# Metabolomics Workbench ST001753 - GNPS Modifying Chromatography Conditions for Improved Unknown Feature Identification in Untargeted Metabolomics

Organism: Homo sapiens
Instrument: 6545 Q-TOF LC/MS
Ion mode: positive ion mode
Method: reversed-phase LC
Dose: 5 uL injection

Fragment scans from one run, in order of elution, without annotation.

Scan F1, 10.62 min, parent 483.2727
(59.0507,1930); (90.9767,1594); (119.9541,2798); (125.0220,1405); (186.0193,1494); (193.1248,1884); (245.2227,2136); (249.2190,2246); (269.9603,2932); (299.1050,2837); (355.2658,1683); (413.3042,3894); (429.3372,2732); (437.9256,1718); (447.0928,2781); (447.3489,1606); (466.2299,1550); (483.2706,10000)

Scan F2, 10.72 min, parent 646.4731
(89.0568,4210); (133.0865,9100); (230.1370,2866); (256.1198,2913); (296.1061,1838); (375.1442,1849); (406.2012,2366); (442.2797,1971); (452.2795,4491); (462.1750,5166); (462.1967,6625); (470.2965,2846); (471.2946,2867); (522.3102,4651); (582.2339,10000); (595.8350,2323); (600.2481,2842); (629.4368,2154)

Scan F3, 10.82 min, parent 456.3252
(46.0651,5347); (55.0550,8032); (97.0639,5093); (125.0669,6899); (133.1027,5928); (134.1025,6357); (135.1148,8999); (139.0775,6787); (140.0775,5234); (147.1141,4963); (238.1834,5894); (243.2119,5127); (252.1810,5259); (263.2356,8823); (356.1563,5479); (384.2959,8276); (420.3131,5801); (438.3309,10000)

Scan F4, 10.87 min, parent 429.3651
(43.0540,5926); (57.0696,4403); (60.0798,5082); (83.0481,5003); (85.0281,5991); (86.0311,10000); (91.0537,4801); (107.0849,5219); (109.0982,5120); (135.1173,4997); (143.0841,4654); (161.0962,4835); (163.1105,9225); (189.1614,4619); (257.2250,5655); (307.8377,5847); (393.2778,4410); (411.1987,4455)

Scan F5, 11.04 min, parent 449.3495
(76.0221,6029); (81.0708,7462); (113.0212,5803); (123.0808,7370); (127.0754,6295); (153.0932,6468); (193.0963,6827); (205.1559,10000); (305.1513,5618); (314.7965,5592); (317.2134,6451); (332.8312,9919); (333.9309,7289); (403.3200,6769); (403.3489,7237); (404.7925,7705); (413.3412,8740); (431.3183,8647)

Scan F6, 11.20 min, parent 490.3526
(95.0861,1865); (149.1304,1700); (165.0905,10000); (184.0717,3931); (205.1213,1017); (235.1311,1626); (245.2272,4641); (263.1990,3076); (271.1931,1615); (317.2425,1725); (335.2734,833); (377.2681,3501); (382.0057,1582); (402.9355,895); (431.2150,1337); (446.3276,2355); (455.3565,768); (490.3531,3547)

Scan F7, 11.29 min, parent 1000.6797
(80.9474,1147); (104.1093,688); (278.0701,1921); (496.3365,1261); (497.3372,967); (518.3195,10000); (519.3205,1635); (521.3399,2438); (542.2836,1047); (542.3162,3792); (546.3593,1632); (547.3585,2135); (681.2770,802); (721.3071,949); (731.2409,765); (922.4843,923); (945.3021,1094); (969.1037,1587)

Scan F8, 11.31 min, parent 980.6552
(105.1086,1516); (213.1070,2676); (314.2402,2240); (476.2666,3223); (487.3350,3162); (518.3198,10000); (522.2147,2003); (542.3088,1953); (786.1082,3176); (858.1397,1818); (875.8336,1577); (890.5904,2383); (912.4521,1510); (919.4945,2800); (937.9385,1812); (945.6456,1794); (949.5065,2642); (962.4219,2328)

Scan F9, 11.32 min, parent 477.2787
(93.0691,1043); (121.1004,779); (127.1094,868); (137.1336,1251); (145.9995,753); (174.1344,799); (184.0710,1695); (195.1312,724); (240.0968,671); (314.2733,1425); (335.2161,1029); (413.8043,905); (416.2242,1258); (433.2316,750); (434.2355,10000); (435.2363,747); (459.3480,755); (477.2773,4543)

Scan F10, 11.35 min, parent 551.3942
(104.1075,7583); (109.0633,2546); (166.0971,2859); (246.9697,2881); (254.0101,2244); (264.1850,2271); (275.1512,2900); (282.0043,10000); (431.7025,2732); (496.2284,5122); (499.3659,2849); (507.2470,4666); (508.2480,9507); (509.2581,4702); (521.7287,2489); (522.7198,2334); (522.7794,2607); (551.3923,9863)

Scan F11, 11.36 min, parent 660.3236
(71.0891,2063); (86.0979,1210); (104.1061,3209); (161.1182,2905); (184.0711,5247); (188.9946,5067); (302.9855,2515); (303.2708,1607); (375.0180,2985); (376.0156,10000); (533.2540,890); (535.2808,1138); (558.2316,5433); (592.2599,757); (592.3456,3843); (593.3183,764); (601.1693,3249); (614.2961,1258)

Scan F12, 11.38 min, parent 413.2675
(71.0858,1934); (164.1409,1092); (171.1159,5571); (174.1331,1981); (223.1406,1884); (279.2331,1160); (396.4208,1105); (413.2634,10000)

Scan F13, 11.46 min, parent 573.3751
(104.1057,1705); (126.0872,749); (127.1119,620); (133.1002,529); (147.1159,704); (165.0512,453); (184.0725,10000); (185.0768,1737); (254.0097,748); (262.0804,440); (292.0044,521); (312.2961,426); (433.2929,450); (463.2153,670); (464.2286,767); (465.2233,570); (555.3524,531); (573.3755,5039)

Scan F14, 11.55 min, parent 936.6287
(104.1070,1179); (184.0706,453); (341.3077,931); (482.3183,378); (486.2863,630); (502.3242,1875); (503.3233,630); (518.3276,1004); (544.3365,10000); (545.3365,441); (566.3082,724); (602.5077,389); (669.3307,523); (813.1951,525); (815.5096,399); (823.3745,411); (901.6046,638); (918.5155,878)

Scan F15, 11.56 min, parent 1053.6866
(104.1068,1918); (135.0021,1282); (473.8468,1030); (480.3436,1598); (485.2604,1697); (502.3181,1901); (518.3217,2324); (522.3502,1102); (532.3334,7217); (544.3463,6582); (544.5993,941); (545.3360,2340); (738.4290,1469); (939.8973,1163); (1007.6036,948); (1008.4514,3293); (1031.0146,987); (1053.6827,10000)

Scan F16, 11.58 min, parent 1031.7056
(104.1071,1517); (121.9823,1035); (342.0027,923); (502.3202,1081); (510.3473,1545); (518.3198,5649); (519.3466,1072); (522.3572,905); (532.3463,1753); (537.2409,1307); (544.3444,862); (625.4508,1635); (691.3015,1237); (797.4832,817); (848.4176,811); (986.4825,901); (1013.4264,1954); (1031.6974,10000)

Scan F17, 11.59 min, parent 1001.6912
(104.1066,6548); (299.1967,1655); (446.2101,1610); (465.3030,1282); (482.3213,2402); (513.1099,1935); (532.3358,10000); (533.3313,2944); (535.2897,1593); (539.3569,1882); (544.3290,1783); (570.3537,1626); (600.3481,1224); (627.5393,2742); (637.4040,1949); (754.2489,1687); (937.0531,1351); (967.6402,1294)

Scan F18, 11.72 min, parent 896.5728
(277.2148,10000); (325.2138,4460); (420.2924,7631); (499.3298,3472); (599.4774,2938); (615.2928,3511); (623.5153,4531); (626.3440,3199); (634.3801,3241); (653.0025,3403); (713.4710,5739); (714.5037,6295); (755.8643,6926); (769.4342,2920); (798.4936,3818); (818.1340,3639); (829.5500,3821); (837.6111,3287)

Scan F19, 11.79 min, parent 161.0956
(44.0491,1085); (52.9481,1169); (59.9308,10000); (100.9563,7227); (105.0683,1039); (119.0826,929); (128.0634,1287)

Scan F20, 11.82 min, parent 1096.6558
(104.1076,4282); (487.2815,1853); (492.3624,1162); (524.3724,2485); (528.3350,691); (546.3489,10000); (547.3531,3176); (550.3832,980); (557.3807,1171); (630.3312,1193); (682.3803,1157); (752.5701,746); (983.1733,985); (1037.6520,824); (1050.6427,684); (1060.2794,688); (1069.7311,1953); (1072.7175,1132)

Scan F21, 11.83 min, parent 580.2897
(46.0649,2108); (58.0664,3225); (104.1042,3093); (112.0713,2446); (155.0101,4050); (184.0723,3071); (264.2412,5107); (264.2652,3955); (282.0027,3098); (324.0459,2048); (338.2776,4172); (347.3333,2106); (452.9641,2478); (513.2961,5195); (549.2846,1975); (550.7272,3296); (563.4260,2822); (580.2867,10000)

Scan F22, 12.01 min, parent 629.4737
(104.1082,1504); (105.0711,536); (119.0845,653); (175.1475,714); (191.1397,818); (198.9737,595); (295.2286,756); (296.2287,3418); (319.2200,554); (343.3123,696); (355.0758,595); (436.3399,575); (445.1594,699); (502.3036,635); (561.3641,2253); (579.2063,574); (611.4740,640); (629.4689,10000)

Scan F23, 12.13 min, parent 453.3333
(57.0722,575); (60.0818,845); (61.0784,524); (64.9789,815); (95.0871,747); (123.1189,718); (165.0900,513); (187.0386,10000); (193.1615,620); (276.1997,641); (317.2443,950); (318.7895,699); (363.7926,1176); (391.3614,667); (408.7888,2426); (417.3653,597); (435.3801,596); (453.3374,1799)

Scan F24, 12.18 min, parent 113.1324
(41.0464,3074); (43.0248,526); (43.0621,4258); (56.9520,3218); (56.9787,193); (57.0778,1246); (57.9429,10000); (67.0634,1740); (67.9444,2690); (68.0312,117); (70.0753,129); (71.9390,2390); (72.9455,1334); (84.9565,4229)

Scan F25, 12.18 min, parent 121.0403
(40.0263,139); (43.0369,244); (52.0259,296); (65.0476,1238); (67.0385,2366); (77.0474,118); (93.0434,286); (94.0499,10000)

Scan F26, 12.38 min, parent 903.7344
(46.0657,1299); (71.0867,226); (163.1447,245); (261.2232,356); (292.2136,298); (485.3528,229); (506.3879,226); (531.3966,233); (620.4776,290); (650.0678,218); (762.0352,231); (820.5365,272); (835.5812,273); (835.6633,264); (836.5391,582); (843.6063,255); (858.1650,268); (903.7367,10000)

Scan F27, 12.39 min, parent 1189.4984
(226.0148,956); (309.1235,1361); (605.2375,10000); (606.2301,2937); (607.2516,5996); (646.2992,1407); (771.6365,2365); (819.5261,591); (890.3523,458); (905.5665,512); (906.6460,759); (1095.8540,540); (1109.7727,707); (1121.0144,956); (1142.9028,524); (1148.9247,974); (1157.0898,593); (1189.4962,7334)

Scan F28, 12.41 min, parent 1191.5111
(442.2959,5317); (566.8683,5732); (607.2510,1842); (608.2612,4353); (676.4518,2056); (751.5374,3696); (772.6395,3699); (773.6580,3188); (850.4911,2634); (870.5364,3625); (921.9481,3621); (1045.6926,1564); (1083.8584,3381); (1122.9491,3779); (1123.4374,2122); (1128.0460,1522); (1146.4174,10000); (1189.5330,4043)

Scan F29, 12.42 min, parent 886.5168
(46.0650,268); (80.9744,236); (162.1341,450); (261.2225,551); (283.0123,530); (421.9058,223); (469.3090,271); (575.4857,297); (598.4818,302); (599.5110,301); (627.5283,446); (702.5884,303); (759.4487,847); (818.5280,10000); (819.5317,1248); (840.3947,242); (851.7078,1169); (886.5153,2119)

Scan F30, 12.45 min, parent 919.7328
(101.0579,601); (343.2193,1053); (441.2871,476); (542.2892,587); (594.2601,497); (630.3633,441); (641.5035,480); (647.5134,521); (663.4501,465); (669.8228,611); (669.8525,565); (765.5914,551); (852.6954,414); (861.4745,569); (873.4769,435); (897.4908,457); (901.4528,463); (919.7338,10000)

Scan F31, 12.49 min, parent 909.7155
(60.0819,216); (91.9786,246); (548.4708,423); (574.4891,216); (592.2634,346); (599.5042,692); (634.8715,368); (649.5169,265); (692.8004,229); (700.8422,273); (777.7856,262); (842.5254,436); (863.4943,238); (863.5360,587); (864.5465,261); (875.5692,301); (875.7174,947); (909.7088,10000)

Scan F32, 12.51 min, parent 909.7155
(81.0696,388); (184.0756,291); (263.2312,487); (337.2648,276); (441.2796,356); (574.4885,273); (613.4284,292); (637.4733,357); (708.8715,328); (783.6154,332); (786.9545,617); (832.5707,270); (857.6982,301); (864.4180,289); (864.4481,381); (874.6847,277); (875.7155,534); (909.7120,10000)

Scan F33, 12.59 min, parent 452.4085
(98.1057,1003); (126.8759,815); (149.0235,833); (149.1292,693); (187.0365,10000); (187.1797,960); (247.9262,1266); (269.9006,1029); (316.1913,714); (316.7903,948); (387.8407,786); (399.3637,731); (407.7920,825); (408.7708,1026); (411.1396,980); (417.3625,634); (434.7766,845); (435.3305,651)

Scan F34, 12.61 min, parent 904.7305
(184.0726,695); (395.3070,613); (441.2979,8379); (442.2992,10000); (443.2996,613); (455.8789,414); (485.3541,622); (486.3593,619); (507.3982,430); (576.4996,444); (587.3062,430); (601.4204,388); (627.5318,611); (722.4098,607); (836.5345,453); (837.0114,795); (858.4800,768); (904.7389,9121)

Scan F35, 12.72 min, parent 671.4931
(56.0494,609); (86.0947,516); (104.1086,353); (119.0845,1503); (120.0897,678); (135.1138,295); (146.9794,446); (257.1834,344); (461.8053,275); (488.4414,522); (612.4304,394); (613.2551,416); (614.6867,397); (637.4651,209); (639.4122,219); (640.2956,349); (654.4338,217); (671.4890,10000)

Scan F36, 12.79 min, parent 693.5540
(59.0489,4805); (117.0904,1410); (118.0918,735); (173.1539,2444); (231.1859,812); (289.2339,1467); (298.7419,776); (353.1704,897); (360.8146,951); (421.8785,1395); (482.3693,1473); (521.4008,1016); (597.6573,858); (598.4445,711); (626.4276,941); (661.3833,752); (676.4302,1224); (693.5566,10000)

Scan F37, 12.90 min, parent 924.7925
(46.0659,10000); (257.2266,601); (305.9777,717); (576.2662,909); (577.2650,804); (739.5283,786); (750.4930,932); (775.3984,532); (818.5919,589); (856.5551,633); (856.5850,728); (857.5640,533); (879.4795,575); (891.8257,678); (893.4901,717); (893.5231,717); (896.2829,1636); (924.7930,4468)

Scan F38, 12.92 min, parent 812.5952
(71.0874,651); (90.9768,1094); (104.1066,661); (184.0722,10000); (185.0743,1295); (288.9657,558); (697.5188,1035); (733.4333,575); (766.4556,572); (766.4892,754); (767.4875,864); (768.4711,538); (780.4518,1326); (780.9203,742); (789.4899,647); (794.5977,6108); (795.5871,1146); (812.6064,5928)

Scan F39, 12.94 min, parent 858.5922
(257.1840,1066); (544.2817,465); (561.4813,465); (575.4958,649); (599.5011,1245); (675.4811,545); (675.5256,679); (697.5214,929); (713.8069,607); (766.4736,453); (766.9739,486); (799.5250,770); (801.8867,623); (803.9227,540); (803.9760,450); (825.4702,850); (826.4958,606); (858.5912,10000)

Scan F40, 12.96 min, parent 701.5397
(86.0961,1774); (104.1094,745); (184.0732,10000); (264.2668,2715); (265.2737,1517); (447.7547,900); (456.2692,2385); (456.7697,1076); (492.4770,868); (503.4973,1107); (520.5042,739); (521.5109,5371); (586.3933,604); (642.4545,1448); (683.5440,7642); (684.5263,1246); (684.5606,831); (701.5347,4851)

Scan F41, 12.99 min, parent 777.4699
(86.0976,361); (146.9831,363); (184.0730,10000); (226.9493,740); (256.0240,678); (284.2216,434); (386.2737,462); (478.4015,326); (493.2345,770); (520.2647,598); (521.2687,2512); (709.5225,1154); (721.9716,756); (723.5361,406); (729.4661,440); (731.4653,2362); (732.4658,495); (777.4811,1187)

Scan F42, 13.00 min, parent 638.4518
(46.0671,10000); (135.1209,5493); (221.1247,3718); (312.3269,4463); (322.2418,5884); (344.1462,6279); (357.2170,5669); (401.8545,3528); (514.4468,2546); (515.4664,4153); (527.4692,2676); (541.7695,4526); (546.5713,2318); (570.1995,2153); (571.2427,5054); (575.3703,2637); (620.5630,5527); (638.4579,9438)

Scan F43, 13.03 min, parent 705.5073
(71.0843,811); (90.9778,267); (184.0724,9888); (185.0446,761); (185.0753,2500); (186.0768,2791); (187.0825,1307); (188.0839,948); (246.9428,371); (340.2845,296); (414.2898,865); (552.1119,520); (597.3047,333); (628.1295,375); (631.3672,291); (675.9029,299); (687.5558,441); (705.5079,10000)

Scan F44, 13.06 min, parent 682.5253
(104.1058,2570); (117.0685,1939); (184.0721,8869); (252.2646,3251); (327.2800,2492); (383.3070,2140); (409.3271,6381); (416.2666,2679); (435.1949,1886); (499.3708,5998); (555.3831,2237); (578.5161,4118); (588.6533,2460); (594.1093,4386); (611.1232,3802); (614.4498,10000); (615.4438,5605); (638.4816,1998)

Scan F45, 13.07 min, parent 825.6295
(184.0728,6118); (185.0742,212); (206.0544,345); (367.2953,175); (540.4742,182); (582.2437,273); (664.4659,638); (723.5409,5225); (724.5446,2068); (725.5423,257); (766.5799,188); (769.4775,197); (770.4702,402); (779.4578,291); (791.5308,780); (792.5217,213); (792.9640,253); (808.5837,10000)

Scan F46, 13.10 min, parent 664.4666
(59.0494,1041); (90.9785,884); (103.0727,465); (181.1202,1262); (265.2719,831); (306.8873,510); (369.3492,2122); (378.2378,744); (384.2827,997); (387.2900,406); (507.3570,802); (510.2296,879); (540.4708,3079); (541.4694,746); (552.3328,758); (597.3851,822); (608.3951,746); (664.4702,10000)

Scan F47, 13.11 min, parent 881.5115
(184.0718,1392); (209.0744,496); (222.0855,547); (283.0192,2064); (441.2951,568); (599.5030,613); (621.4855,1110); (660.8021,693); (704.0840,533); (723.5375,1532); (724.5311,603); (724.5524,590); (778.5110,759); (813.5546,726); (819.4711,518); (835.4308,1076); (847.9343,597); (881.5105,10000)

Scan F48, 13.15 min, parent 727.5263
(86.0959,135); (184.0729,10000); (185.0748,138); (544.4363,143); (668.4356,377); (709.5630,120)

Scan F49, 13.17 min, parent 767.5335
(46.0656,934); (86.0956,422); (114.0173,484); (141.0519,423); (184.0735,10000); (185.0752,1587); (467.4090,364); (578.5155,386); (640.4682,554); (641.4698,315); (699.5417,6826); (700.4822,459); (700.5402,753); (708.4803,375); (711.5363,598); (743.1842,300); (759.4799,280); (767.5403,9146)

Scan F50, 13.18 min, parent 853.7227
(86.0963,556); (87.0989,725); (184.0737,2883); (576.5076,746); (583.3235,873); (629.3895,435); (695.3851,793); (696.4167,526); (709.4661,1493); (711.5421,899); (723.5393,499); (786.4900,504); (807.4648,8745); (808.4692,1838); (808.5438,415); (835.6010,3042); (836.6149,2644); (853.7224,10000)

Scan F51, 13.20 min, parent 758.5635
(184.0735,10000); (185.0800,1157); (186.0783,463); (224.0792,595); (355.0636,471); (434.1905,479); (542.3598,500); (623.3886,922); (697.6263,486); (711.5455,2437); (712.5380,1074); (713.5370,627); (724.9979,626); (726.5616,513); (735.9946,578); (741.5480,1232); (743.4650,442); (758.5670,7212)

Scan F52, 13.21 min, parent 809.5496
(184.0730,2937); (500.3187,1039); (516.3505,1348); (558.4811,1058); (668.5274,732); (682.4807,1398); (690.4710,823); (711.5473,959); (712.5422,1038); (725.5350,872); (741.5513,10000); (742.5576,2153); (749.5441,1074); (751.4849,806); (763.5291,1108); (777.9782,1608); (792.5835,1002); (796.4367,780)

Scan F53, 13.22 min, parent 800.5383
(86.0970,524); (146.9825,446); (184.0728,10000); (186.0816,390); (543.2952,411); (599.4879,379); (617.4547,1344); (711.5425,1724); (718.4486,406); (741.4446,1924); (741.4971,735); (742.4459,440); (749.5699,389); (752.5117,1405); (753.5162,441); (776.5192,437); (777.0117,408); (779.5232,466)

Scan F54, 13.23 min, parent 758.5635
(86.0961,404); (184.0734,10000); (216.9161,399); (281.0487,274); (363.9823,310); (502.3316,576); (509.1657,416); (559.2629,252); (590.4700,242); (624.0751,532); (676.9380,326); (711.5432,250); (712.5363,804); (713.5396,404); (748.9855,277); (752.5172,630); (753.5066,508); (758.5663,6938)

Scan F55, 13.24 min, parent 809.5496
(86.0949,1970); (95.0824,1359); (184.0732,10000); (185.0794,1824); (186.0771,1382); (303.9751,1903); (478.3173,1639); (537.3355,2494); (550.2411,1781); (650.4674,1989); (693.4477,1418); (741.5502,4090); (742.5525,1487); (752.5187,2771); (753.5239,1412); (757.6030,1384); (792.5860,3030); (804.5450,1340)

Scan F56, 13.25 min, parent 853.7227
(184.0735,1965); (438.3471,359); (576.5060,437); (577.5186,369); (658.3979,340); (669.4332,682); (698.4323,435); (709.4622,344); (714.4291,259); (749.4610,292); (752.5156,579); (754.4907,315); (785.4960,745); (807.4595,594); (808.4682,335); (835.6019,386); (836.6119,1473); (853.7223,10000)

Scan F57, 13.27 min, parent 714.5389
(146.9818,1475); (147.9825,949); (184.0724,10000); (226.9486,435); (257.2222,563); (306.8928,493); (369.3498,1288); (370.3559,850); (420.9426,454); (442.8442,562); (502.3201,853); (531.4387,410); (531.4792,552); (534.5273,708); (573.4883,3333); (574.4916,797); (655.4315,1831); (697.5679,506)

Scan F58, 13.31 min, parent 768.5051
(42.0332,259); (46.0653,585); (83.0841,251); (86.0959,263); (91.0533,416); (159.1146,439); (162.9531,387); (184.0727,10000); (495.4377,1174); (523.4693,266); (551.5011,412); (585.4973,440); (586.5020,251); (701.7537,314); (709.4210,359); (709.4828,278); (752.5219,407); (754.5311,246)

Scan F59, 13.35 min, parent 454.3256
(44.0488,2549); (64.9757,1842); (179.1779,767); (187.0356,3643); (249.9094,640); (262.8593,1066); (273.7946,1732); (289.7860,4224); (318.7910,10000); (319.7915,1654); (363.7880,6621); (380.7879,1899); (403.8221,659); (407.2232,1161); (408.7834,3857); (423.1920,1743); (436.3375,656); (437.4272,864)

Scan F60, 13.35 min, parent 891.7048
(71.0860,514); (79.0531,320); (146.9832,369); (284.8879,327); (294.2132,685); (563.3881,423); (572.4630,432); (575.5015,458); (778.5271,683); (779.5259,427); (802.5261,474); (824.5823,387); (833.5010,642); (846.5045,507); (853.5527,597); (868.7460,402); (882.9749,381); (891.7023,10000)

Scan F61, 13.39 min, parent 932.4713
(104.1048,1963); (325.0007,4211); (491.3729,1313); (527.3366,1174); (575.4308,839); (611.1212,876); (626.2351,1031); (666.4762,739); (672.3917,766); (726.5621,774); (778.5352,7285); (779.5309,1838); (802.5203,1115); (803.5263,713); (825.4828,804); (866.4598,706); (887.4328,788); (932.4756,10000)

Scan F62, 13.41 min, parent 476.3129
(70.0669,8315); (86.0970,10000); (317.9592,1874); (401.7775,1011); (411.8355,3904); (417.2240,901); (427.3047,2440); (443.7952,1986); (476.3099,7368)

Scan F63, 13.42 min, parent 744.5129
(69.0697,385); (86.0953,731); (164.0058,605); (184.0738,10000); (206.0527,1238); (483.7798,440); (484.2779,1126); (502.4858,603); (521.2585,912); (523.2576,673); (603.4689,470); (676.5406,459); (682.2142,426); (701.4527,1660); (712.5694,556); (725.5074,605); (725.5559,753); (726.5590,384)

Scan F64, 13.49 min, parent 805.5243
(86.0965,775); (104.1073,100); (146.9809,599); (184.0729,10000); (521.2654,339); (600.5034,161); (621.4817,125); (622.4861,816); (623.4913,118); (745.4774,175); (746.4796,1614); (747.4770,203); (759.4965,281)

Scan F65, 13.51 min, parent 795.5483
(87.1004,593); (104.1061,552); (124.9996,627); (184.0726,4570); (185.0786,558); (500.3134,603); (502.3317,977); (547.2723,698); (668.4850,1582); (669.4427,1029); (679.5056,726); (722.9708,567); (725.5499,969); (726.5646,1461); (727.5618,9985); (728.5179,10000); (762.4935,612); (784.4689,892)

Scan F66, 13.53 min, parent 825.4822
(104.1057,3840); (184.0726,9395); (287.9886,1838); (294.1057,1552); (305.9767,1980); (502.3308,5366); (503.3305,4565); (601.4973,1287); (669.9172,2467); (686.2437,1379); (738.2932,2157); (766.5383,3833); (778.5338,2412); (779.5125,3652); (802.5244,1813); (804.5417,4004); (805.5550,1609); (825.4901,10000)

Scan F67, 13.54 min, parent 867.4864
(104.1027,1947); (171.1108,2135); (502.3353,2454); (529.3470,2484); (599.4879,2273); (613.2604,2133); (725.3939,3390); (725.5493,6418); (728.5068,4147); (745.4776,2482); (775.4866,2631); (776.5397,2474); (802.5223,2418); (804.5587,10000); (821.4806,7060); (828.5657,2006); (829.5543,3761); (840.5081,2942)

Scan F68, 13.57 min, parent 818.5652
(86.0980,256); (184.0732,1469); (206.0302,341); (549.2891,245); (612.4248,256); (634.4744,237); (692.4919,555); (695.5477,267); (751.5701,10000); (759.4741,486); (768.5373,258); (782.5781,271); (795.5350,443); (804.5424,674); (805.5513,892); (806.5569,1021); (807.5544,674); (818.5607,4785)

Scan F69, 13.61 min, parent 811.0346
(104.1051,2375); (124.9992,1802); (146.9827,2198); (184.0731,10000); (185.0733,5667); (186.0772,1972); (365.9843,1857); (502.3234,3353); (504.3475,1477); (627.4852,1595); (751.5702,3790); (752.5774,1732); (765.0526,1704); (787.5135,1515); (792.5478,2664); (792.5824,1928); (804.5521,2310); (805.5504,1515)

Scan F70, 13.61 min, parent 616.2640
(86.0940,1905); (104.1062,6207); (277.0179,1215); (279.9895,1342); (283.1743,1072); (307.0245,3074); (308.0269,1784); (309.0185,1159); (328.1452,1138); (353.0264,1877); (391.1775,1610); (468.1659,1414); (514.2337,1352); (557.3982,7177); (570.2664,1201); (571.2663,3635); (579.6921,1154); (616.2609,10000)

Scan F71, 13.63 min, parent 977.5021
(168.0630,1119); (634.6985,511); (656.2149,1375); (683.2385,735); (695.4548,947); (722.0983,606); (754.4688,721); (755.5327,1100); (770.4723,1556); (786.5237,1519); (804.5425,1166); (828.5479,4590); (829.5573,10000); (830.5776,759); (831.5735,1566); (854.5626,1943); (945.4506,1500); (977.4973,5732)

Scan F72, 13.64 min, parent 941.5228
(184.0705,3750); (285.2213,898); (289.2538,1459); (298.0735,2664); (375.0003,2620); (641.4415,1907); (641.9581,1103); (695.4531,2092); (754.5346,10000); (769.4698,1631); (793.5563,1992); (804.5444,3774); (805.5437,1815); (828.5471,5239); (829.5490,2249); (830.5435,1428); (873.5496,1094); (904.4641,823)

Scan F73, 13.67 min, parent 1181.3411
(131.8643,818); (544.5012,1015); (646.4841,670); (725.5545,1052); (726.5585,706); (727.5674,10000); (728.5663,2510); (751.5692,4089); (752.5680,800); (754.5277,1730); (770.4772,859); (804.5523,3140); (805.5607,1346); (828.5511,9468); (829.4835,673); (829.5530,4465); (830.5616,1313); (1181.3284,667)

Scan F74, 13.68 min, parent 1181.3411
(565.5343,740); (577.8784,1064); (727.5750,10000); (728.0685,806); (728.5760,6128); (729.5837,1349); (751.5677,3877); (752.5765,1710); (754.5277,2448); (769.4725,1866); (770.4712,938); (804.5446,2603); (805.5571,1146); (828.5502,9331); (829.4637,1249); (829.5527,2051); (830.5638,1343); (1090.5920,907)
